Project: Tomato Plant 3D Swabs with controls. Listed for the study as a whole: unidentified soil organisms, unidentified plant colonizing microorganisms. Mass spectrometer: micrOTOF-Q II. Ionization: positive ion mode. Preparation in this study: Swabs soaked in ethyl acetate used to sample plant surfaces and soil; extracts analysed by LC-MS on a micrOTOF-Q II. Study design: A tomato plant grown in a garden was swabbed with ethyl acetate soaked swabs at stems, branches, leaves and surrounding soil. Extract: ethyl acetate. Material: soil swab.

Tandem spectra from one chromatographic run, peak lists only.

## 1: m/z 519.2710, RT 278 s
m/z | 178.0960 | 251.0526 | 296.1881 | 307.1146 | 363.1700 | 364.1742 | 403.2164 | 419.2406 | 425.1909 | 456.3244 | 481.2491 | 482.2474 | 489.8438 | 503.2037 | 504.2490 | 506.0446 | 516.3448 | 517.3514
int | 5 | 13 | 5 | 13 | 15 | 7 | 4 | 4 | 4 | 7 | 100 | 14 | 5 | 4 | 5 | 7 | 4 | 7

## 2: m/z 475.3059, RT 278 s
m/z | 251.0486 | 252.0518 | 307.1104 | 308.1137 | 309.1219 | 347.1445 | 363.1713 | 364.1764 | 365.1961 | 381.1873 | 403.2040 | 403.4057 | 419.2383 | 420.2409 | 440.8396
int | 82 | 14 | 98 | 18 | 4 | 2 | 100 | 19 | 4 | 4 | 2 | 3 | 5 | 3 | 3

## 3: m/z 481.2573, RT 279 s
m/z | 275.0853 | 335.1633 | 365.1800 | 425.1885 | 426.1845 | 478.3292 | 479.3596 | 479.7386
int | 44 | 23 | 23 | 100 | 20 | 28 | 37 | 24

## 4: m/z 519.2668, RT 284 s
m/z | 303.3734 | 307.1064 | 363.1694 | 385.2331 | 454.2441 | 456.2979 | 479.2705 | 480.2684 | 519.2631
int | 3 | 8 | 4 | 2 | 3 | 3 | 34 | 14 | 100

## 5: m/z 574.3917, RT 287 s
m/z | 150.1301 | 251.1006 | 266.1534 | 402.1269 | 403.1613 | 404.1289 | 404.3415 | 407.2454 | 461.3129 | 463.2264 | 464.2326 | 515.3311 | 516.3380 | 519.2637 | 535.3466 | 553.3749 | 570.3241 | 571.3287 | 571.6912 | 572.3310
int | 3 | 4 | 3 | 3 | 4 | 3 | 3 | 2 | 3 | 6 | 3 | 3 | 3 | 3 | 6 | 3 | 29 | 100 | 2 | 38

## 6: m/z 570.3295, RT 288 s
m/z | 181.0561 | 259.1766 | 266.1518 | 277.1804 | 278.1758 | 279.1933 | 313.1958 | 327.1598 | 328.1688 | 329.1717 | 331.1248 | 349.1731 | 402.1350 | 403.1326 | 404.1402 | 407.2299 | 567.3438 | 568.0257 | 568.3610 | 568.5638 | 570.3227
int | 2 | 3 | 12 | 12 | 8 | 4 | 2 | 10 | 3 | 7 | 2 | 3 | 14 | 5 | 2 | 3 | 5 | 5 | 4 | 3 | 100

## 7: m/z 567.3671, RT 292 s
m/z | 226.9518 | 229.1635 | 240.1232 | 258.1404 | 275.1223 | 277.1756 | 278.1819 | 279.1845 | 280.1282 | 327.1630 | 328.1588 | 329.1754 | 370.2562 | 372.2510 | 392.2462 | 452.2517 | 482.3765 | 483.3967 | 504.3640 | 505.3650 | 525.3110 | 526.3177 | 527.3022 | 528.1956 | 564.3766 | 565.3563 | 567.3604
int | 5 | 7 | 8 | 15 | 16 | 48 | 19 | 10 | 9 | 36 | 8 | 7 | 14 | 6 | 19 | 10 | 7 | 15 | 42 | 8 | 100 | 39 | 10 | 5 | 33 | 17 | 22

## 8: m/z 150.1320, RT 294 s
m/z | 122.0942 | 134.0963 | 135.1055 | 136.1070 | 148.1105 | 150.1291
int | 1 | 7 | 49 | 6 | 1 | 100

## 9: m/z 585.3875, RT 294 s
m/z | 219.1763 | 220.1759 | 280.1878 | 293.1695 | 294.1720 | 309.1871 | 344.1427 | 345.1803 | 347.2547 | 401.2050 | 402.2038 | 417.1915 | 427.3324 | 517.3190 | 519.2588 | 521.3358 | 553.3982 | 581.3691 | 582.3629 | 583.3618
int | 100 | 11 | 7 | 12 | 9 | 8 | 7 | 10 | 12 | 21 | 7 | 26 | 11 | 10 | 16 | 12 | 7 | 7 | 11 | 80

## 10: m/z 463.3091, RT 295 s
m/z | 351.1795 | 352.1787 | 407.2351 | 408.2504 | 409.2295 | 423.2719 | 425.2842 | 444.4005 | 460.3147 | 461.3621 | 463.3030
int | 19 | 2 | 2 | 1 | 1 | 1 | 1 | 1 | 2 | 1 | 100

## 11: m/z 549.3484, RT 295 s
m/z | 150.1248 | 167.0700 | 183.0683 | 243.0888 | 288.1990 | 303.1336 | 313.1813 | 318.8190 | 361.1825 | 377.1914 | 378.2026 | 379.2034 | 431.3212 | 434.2487 | 437.2130 | 438.2179 | 439.2379 | 463.3081 | 489.3251 | 490.3086 | 493.3185 | 510.3371 | 546.3762 | 547.3790 | 549.3412
int | 5 | 7 | 12 | 4 | 3 | 6 | 4 | 5 | 8 | 26 | 9 | 6 | 6 | 5 | 21 | 5 | 9 | 7 | 27 | 10 | 4 | 5 | 61 | 17 | 100

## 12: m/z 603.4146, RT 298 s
m/z | 150.1312 | 347.2857 | 391.2100 | 392.2296 | 470.3597 | 474.3601 | 492.2957 | 503.3488 | 504.3511 | 505.3507 | 537.3079 | 538.3158 | 539.3246 | 559.3962 | 561.3927 | 563.4321 | 583.4425 | 599.3121 | 600.3824 | 601.3389 | 601.8472
int | 7 | 8 | 9 | 14 | 12 | 8 | 6 | 6 | 18 | 9 | 92 | 26 | 9 | 6 | 6 | 12 | 6 | 9 | 9 | 100 | 6

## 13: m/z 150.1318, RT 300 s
m/z | 120.0809 | 134.0974 | 135.1057 | 136.1084 | 150.1300
int | 3 | 9 | 53 | 8 | 100

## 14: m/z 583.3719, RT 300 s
m/z | 277.1812 | 329.1716 | 343.1591 | 378.9380 | 401.1989 | 402.2435 | 415.1827 | 416.1811 | 444.2395 | 530.0400 | 538.3113 | 539.3246 | 581.3521 | 583.3652
int | 2 | 1 | 1 | 1 | 2 | 1 | 2 | 1 | 1 | 1 | 2 | 4 | 1 | 100

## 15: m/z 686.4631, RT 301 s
m/z | 150.1257 | 565.2551 | 682.4496 | 683.4455 | 683.6387 | 686.4545
int | 9 | 7 | 7 | 6 | 6 | 100

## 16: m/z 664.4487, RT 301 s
m/z | 136.1085 | 150.1292 | 442.2378 | 603.3971 | 621.3765 | 634.8035 | 661.4041 | 662.4481
int | 20 | 100 | 14 | 17 | 14 | 20 | 34 | 14

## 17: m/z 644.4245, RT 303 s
m/z | 150.1232 | 189.1328 | 234.1471 | 235.1377 | 244.1318 | 262.1502 | 280.1556 | 281.1560 | 298.1655 | 302.1316 | 320.1477 | 362.1577 | 414.2573 | 472.2637 | 474.2829 | 475.2766 | 477.3173 | 478.3139 | 526.3801 | 532.2867 | 534.3039 | 584.3903 | 585.3887 | 586.4030 | 587.4110 | 642.4230 | 644.4151
int | 4 | 3 | 2 | 3 | 3 | 5 | 11 | 3 | 3 | 4 | 2 | 3 | 14 | 7 | 20 | 5 | 11 | 3 | 7 | 6 | 11 | 6 | 4 | 33 | 6 | 100 | 16

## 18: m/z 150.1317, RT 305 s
m/z | 120.0814 | 122.1026 | 134.0966 | 135.1048 | 136.1078 | 150.1291
int | 2 | 1 | 8 | 47 | 5 | 100

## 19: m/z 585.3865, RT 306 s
m/z | 277.1791 | 281.1381 | 282.1446 | 401.1967 | 415.1757 | 498.2768 | 522.3548 | 583.3622
int | 2 | 7 | 3 | 4 | 5 | 2 | 2 | 100

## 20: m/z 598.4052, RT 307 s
m/z | 212.1220 | 312.3125 | 333.1932 | 411.2091 | 428.1497 | 465.2246 | 537.3085 | 553.3392 | 555.4375 | 564.0267 | 591.5745 | 595.3640 | 595.5379 | 596.3372 | 596.5441 | 598.3963
int | 1 | 1 | 1 | 1 | 1 | 1 | 1 | 1 | 1 | 1 | 1 | 1 | 1 | 9 | 1 | 100

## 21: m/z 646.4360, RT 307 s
m/z | 150.1271 | 216.1450 | 234.1489 | 242.1090 | 260.1283 | 262.1498 | 278.1456 | 280.1575 | 299.1827 | 343.2040 | 412.2510 | 414.2625 | 415.2620 | 472.2565 | 474.2893 | 478.3217 | 479.3284 | 497.2675 | 498.2697 | 524.3583 | 525.3832 | 526.3820 | 527.3800 | 532.2791 | 534.3040 | 535.2908 | 584.3905 | 585.3857 | 586.4083 | 587.4038 | 589.3840 | 642.4315 | 643.4340 | 643.9217 | 644.4119 | 646.4336
int | 9 | 8 | 7 | 7 | 7 | 10 | 9 | 14 | 7 | 7 | 8 | 8 | 7 | 13 | 21 | 11 | 8 | 11 | 10 | 11 | 9 | 8 | 15 | 17 | 10 | 8 | 35 | 27 | 21 | 22 | 10 | 9 | 11 | 11 | 49 | 100

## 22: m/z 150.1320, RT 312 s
m/z | 120.0816 | 134.0976 | 135.1051 | 136.1079 | 150.1295
int | 3 | 9 | 52 | 8 | 100

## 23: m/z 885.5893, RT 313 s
m/z | 347.1473 | 374.2176 | 391.2773 | 413.2523 | 414.2469 | 423.3398 | 425.3309 | 426.3352 | 427.2994 | 428.4263 | 431.1774 | 431.3123 | 439.1558 | 454.2088 | 481.2888 | 486.3534 | 503.3792 | 513.3932 | 515.3350 | 516.3403 | 517.3466 | 533.2518 | 551.2858 | 552.2948 | 645.4100 | 646.4106 | 663.4077 | 664.4116 | 714.3974 | 775.5311 | 776.5414 | 777.5359 | 823.5494 | 882.6072 | 883.5662 | 884.0775
int | 13 | 10 | 33 | 12 | 12 | 12 | 32 | 8 | 11 | 19 | 24 | 15 | 10 | 9 | 22 | 12 | 23 | 10 | 47 | 23 | 40 | 15 | 30 | 13 | 21 | 14 | 50 | 22 | 12 | 100 | 19 | 9 | 11 | 10 | 16 | 10

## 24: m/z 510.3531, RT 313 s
m/z | 271.1400 | 293.1997 | 329.1879 | 377.3327 | 379.8226 | 449.2935 | 466.3130 | 468.3355 | 484.3216 | 507.3018 | 508.3688 | 508.4645
int | 25 | 31 | 43 | 22 | 19 | 19 | 25 | 25 | 34 | 100 | 67 | 37

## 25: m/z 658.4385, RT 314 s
m/z | 150.1303 | 193.0824 | 200.2060 | 246.1557 | 247.1350 | 248.1440 | 274.1486 | 292.1566 | 293.1515 | 310.1685 | 313.1193 | 320.1973 | 335.1574 | 403.2036 | 418.2620 | 420.2518 | 426.2600 | 453.3372 | 481.2816 | 486.2995 | 538.3845 | 539.3900 | 546.3010 | 598.4048 | 599.4066 | 600.4178 | 640.4235 | 640.9102 | 655.9494 | 656.9282 | 658.4291
int | 6 | 10 | 14 | 9 | 7 | 11 | 20 | 24 | 9 | 6 | 11 | 11 | 6 | 7 | 9 | 11 | 12 | 9 | 8 | 6 | 12 | 11 | 14 | 26 | 17 | 12 | 6 | 8 | 10 | 7 | 100

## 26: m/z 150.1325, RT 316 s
m/z | 120.0807 | 134.0968 | 135.1044 | 136.1088
int | 4 | 26 | 100 | 13

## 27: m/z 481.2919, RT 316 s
m/z | 195.1377 | 293.1447 | 326.2668 | 365.1914 | 413.2703 | 415.2712 | 437.3024 | 439.2968 | 441.3228 | 443.2858 | 445.3281 | 477.3347 | 478.3192 | 479.3562
int | 22 | 6 | 7 | 10 | 7 | 11 | 7 | 16 | 15 | 8 | 22 | 8 | 47 | 100

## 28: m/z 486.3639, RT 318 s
m/z | 153.0934 | 262.0948 | 374.2278 | 375.2320 | 445.3256 | 446.3484 | 447.3080 | 448.3295 | 449.3459 | 482.2758 | 483.3760 | 484.3719 | 484.4890 | 486.3600
int | 5 | 5 | 67 | 10 | 12 | 5 | 4 | 5 | 4 | 5 | 32 | 12 | 33 | 100

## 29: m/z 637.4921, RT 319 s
m/z | 150.1295 | 151.1317 | 186.0878 | 212.1119 | 213.1049 | 292.0552 | 312.0490 | 312.1678 | 313.1807 | 314.1872 | 315.1831 | 347.2946 | 348.3127 | 381.2644 | 392.4821 | 397.2753 | 398.2731 | 399.2742 | 470.3182 | 495.3461 | 509.3567 | 524.3476 | 633.4178 | 634.4371 | 634.9084 | 635.4082 | 637.4855
int | 53 | 15 | 4 | 6 | 3 | 3 | 3 | 3 | 100 | 20 | 5 | 9 | 5 | 4 | 3 | 84 | 23 | 8 | 4 | 3 | 3 | 2 | 3 | 6 | 2 | 3 | 38

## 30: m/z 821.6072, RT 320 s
m/z | 150.1250 | 160.9976 | 273.1201 | 275.1303 | 289.1322 | 306.1448 | 385.2444 | 386.2517 | 387.2358 | 436.2619 | 482.2811 | 548.4022 | 594.3791 | 706.5176 | 707.5279 | 818.6246 | 819.6347
int | 3 | 5 | 25 | 2 | 3 | 6 | 100 | 13 | 3 | 5 | 2 | 2 | 2 | 6 | 3 | 3 | 4

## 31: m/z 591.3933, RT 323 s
m/z | 149.0584 | 150.1266 | 167.0699 | 186.0616 | 193.0524 | 195.0657 | 211.0650 | 212.1147 | 213.0778 | 214.0879 | 285.1698 | 286.1793 | 319.1832 | 333.1932 | 348.0033 | 367.1416 | 405.1941 | 418.2233 | 419.2325 | 421.2568 | 422.2582 | 423.2351 | 455.2890 | 477.3215 | 479.2614 | 480.2578 | 481.2757 | 482.2856 | 504.3670 | 531.3574 | 533.3795 | 534.3802 | 537.3323 | 588.4450 | 589.3972 | 591.3846
int | 5 | 5 | 7 | 4 | 4 | 6 | 5 | 8 | 39 | 5 | 5 | 19 | 4 | 3 | 3 | 8 | 3 | 3 | 3 | 16 | 3 | 3 | 3 | 4 | 34 | 12 | 32 | 8 | 3 | 8 | 55 | 11 | 9 | 3 | 9 | 100

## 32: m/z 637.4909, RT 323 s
m/z | 123.0456 | 136.1097 | 150.1285 | 151.1309 | 212.0999 | 263.1995 | 313.1827 | 314.1848 | 315.1817 | 397.2777 | 398.2712 | 399.2746 | 441.2710 | 521.4009 | 523.3051 | 583.3619 | 595.3586 | 633.4380 | 635.3839
int | 8 | 13 | 49 | 19 | 6 | 12 | 100 | 28 | 10 | 81 | 19 | 8 | 6 | 8 | 5 | 7 | 6 | 5 | 17

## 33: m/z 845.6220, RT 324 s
m/z | 175.0732 | 207.1037 | 233.0843 | 251.0990 | 279.0871 | 280.0940 | 297.0986 | 298.1017 | 317.1714 | 377.1523 | 429.2715 | 449.2129 | 491.2184 | 506.2722 | 507.2810 | 561.3363 | 562.3430 | 621.3653 | 622.3605 | 673.4631 | 674.4594 | 675.4713 | 730.5172 | 731.5115 | 733.4850 | 734.4850 | 735.5002 | 754.6519 | 760.4686 | 762.4789 | 785.5891 | 786.5955 | 787.5986 | 815.5404 | 842.6484 | 843.6411
int | 17 | 8 | 10 | 8 | 100 | 17 | 36 | 20 | 11 | 10 | 8 | 20 | 9 | 13 | 11 | 72 | 28 | 14 | 13 | 78 | 27 | 17 | 17 | 13 | 78 | 19 | 9 | 8 | 9 | 12 | 64 | 54 | 19 | 11 | 30 | 42

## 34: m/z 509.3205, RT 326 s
m/z | 265.0798 | 281.1094 | 393.2297 | 395.2319 | 439.3124 | 441.3167 | 448.3884 | 451.3510 | 465.3265 | 466.3252 | 467.3445 | 469.3373 | 483.3277 | 505.3493 | 506.3520 | 507.3585
int | 12 | 13 | 14 | 13 | 16 | 18 | 13 | 14 | 19 | 20 | 13 | 21 | 19 | 19 | 54 | 100

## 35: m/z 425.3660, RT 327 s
m/z | 407.2958 | 423.3259
int | 5 | 100

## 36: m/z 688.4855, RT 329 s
m/z | 150.1256 | 205.0841 | 233.0838 | 244.1288 | 251.0942 | 263.1378 | 269.1019 | 280.1541 | 290.1366 | 308.1514 | 309.1572 | 311.1134 | 325.1617 | 347.1407 | 404.1962 | 433.2417 | 459.2691 | 470.3101 | 489.3288 | 514.3083 | 515.3196 | 516.3273 | 517.3367 | 519.3008 | 572.3954 | 573.3839 | 574.3392 | 576.3524 | 577.3471 | 626.4266 | 628.4528 | 629.4482 | 631.4174 | 632.4285 | 686.4649 | 688.4791
int | 3 | 6 | 10 | 4 | 34 | 3 | 11 | 4 | 6 | 14 | 4 | 5 | 6 | 3 | 8 | 3 | 5 | 5 | 5 | 4 | 4 | 21 | 11 | 7 | 5 | 4 | 10 | 19 | 7 | 7 | 34 | 10 | 22 | 8 | 20 | 100

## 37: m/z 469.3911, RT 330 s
m/z | 263.1921 | 425.3321 | 427.3298 | 466.3672 | 467.3821
int | 20 | 23 | 29 | 33 | 100

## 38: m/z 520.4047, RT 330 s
m/z | 190.1270 | 205.1524 | 209.1247 | 232.1316 | 250.1450 | 251.1483 | 278.1362 | 285.1491 | 296.1495 | 408.2782 | 409.2704 | 420.2795 | 457.3642 | 477.3257 | 478.3362 | 479.3525 | 481.2807 | 499.5116 | 517.3425 | 518.3753 | 520.4022
int | 16 | 8 | 8 | 11 | 100 | 13 | 13 | 11 | 13 | 13 | 18 | 5 | 9 | 13 | 10 | 7 | 17 | 8 | 36 | 15 | 56

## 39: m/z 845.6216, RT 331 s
m/z | 159.0770 | 189.0911 | 207.0981 | 215.0659 | 233.0788 | 235.1028 | 251.0854 | 261.0738 | 279.0875 | 280.0957 | 297.0955 | 298.1059 | 337.0844 | 449.2027 | 450.2164 | 506.2796 | 543.3018 | 544.3312 | 561.3351 | 562.3403 | 618.3981 | 620.4003 | 621.3495 | 673.4614 | 674.4666 | 730.5144 | 731.5128 | 732.5253 | 733.4771 | 734.4870 | 785.5892 | 786.5783 | 787.5920 | 788.5802 | 842.6415 | 843.5726
int | 17 | 11 | 14 | 13 | 24 | 12 | 13 | 25 | 57 | 12 | 37 | 14 | 14 | 32 | 25 | 17 | 11 | 10 | 90 | 36 | 10 | 12 | 13 | 82 | 42 | 24 | 17 | 10 | 65 | 22 | 100 | 58 | 10 | 12 | 32 | 46

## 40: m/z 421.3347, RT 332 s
m/z | 322.1626 | 350.2068 | 357.2750 | 407.2983 | 419.3185 | 421.3315
int | 41 | 49 | 28 | 52 | 50 | 100
